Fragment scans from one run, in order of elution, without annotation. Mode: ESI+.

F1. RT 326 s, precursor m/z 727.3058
- strong (15-100%): 225.162, 727.314
- weak (0-15%): 178.998, 243.252, 337.102, 411.235, 415.011, 434.072, 509.056, 724.357

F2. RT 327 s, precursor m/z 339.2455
- strong (15-100%): 337.104, 339.250
- weak (0-15%): 105.031, 152.062, 235.110, 243.171, 300.267, 321.215, 328.100, 337.228

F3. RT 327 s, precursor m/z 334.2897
- strong (15-100%): 105.032, 149.059, 150.063
- weak (0-15%): 106.036, 249.179, 279.228, 282.247, 299.155, 299.259, 332.313

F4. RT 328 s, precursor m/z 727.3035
- strong (15-100%): 131.084, 157.102, 225.163, 227.128, 269.170, 337.104, 466.560, 646.312, 647.312, 693.429

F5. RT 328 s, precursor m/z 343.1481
- strong (15-100%): 105.032, 163.075
- weak (0-15%): 106.038, 106.070, 145.043, 161.971, 164.076, 223.100, 295.221, 341.057

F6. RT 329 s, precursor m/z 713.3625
- strong (15-100%): 713.370
- weak (0-15%): 105.070, 201.108, 337.101, 372.190, 443.231, 478.066, 494.307, 507.321, 657.234

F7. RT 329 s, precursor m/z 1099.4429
- strong (15-100%): 169.105, 217.122, 477.260, 860.379, 919.404, 1095.502, 1099.455
- weak (0-15%): 357.227, 859.362, 920.396

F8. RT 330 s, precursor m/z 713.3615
- strong (15-100%): 713.371
- weak (0-15%): 105.033, 138.100, 237.114, 261.106, 273.167, 426.190, 441.203, 541.292, 711.378

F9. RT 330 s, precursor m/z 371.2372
- strong (15-100%): 127.106, 189.114, 227.129, 309.165, 371.241
- weak (0-15%): 109.098, 151.147, 206.121, 322.174, 329.212

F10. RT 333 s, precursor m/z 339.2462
- strong (15-100%): 337.103, 339.249
- weak (0-15%): 110.977, 169.017, 186.154, 189.109, 207.210, 236.141, 318.761, 337.231

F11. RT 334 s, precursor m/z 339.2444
- strong (15-100%): 337.103, 339.249
- weak (0-15%): 204.068, 233.090, 258.255, 279.194, 283.078, 305.103, 337.176, 337.238

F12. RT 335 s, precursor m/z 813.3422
- strong (15-100%): 311.200, 813.351
- weak (0-15%): 105.068, 109.098, 131.087, 153.128, 440.085, 453.228, 733.353, 809.393

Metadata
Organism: Homo sapiens
Mass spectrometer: maXis
Sample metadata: material: skin swab
Data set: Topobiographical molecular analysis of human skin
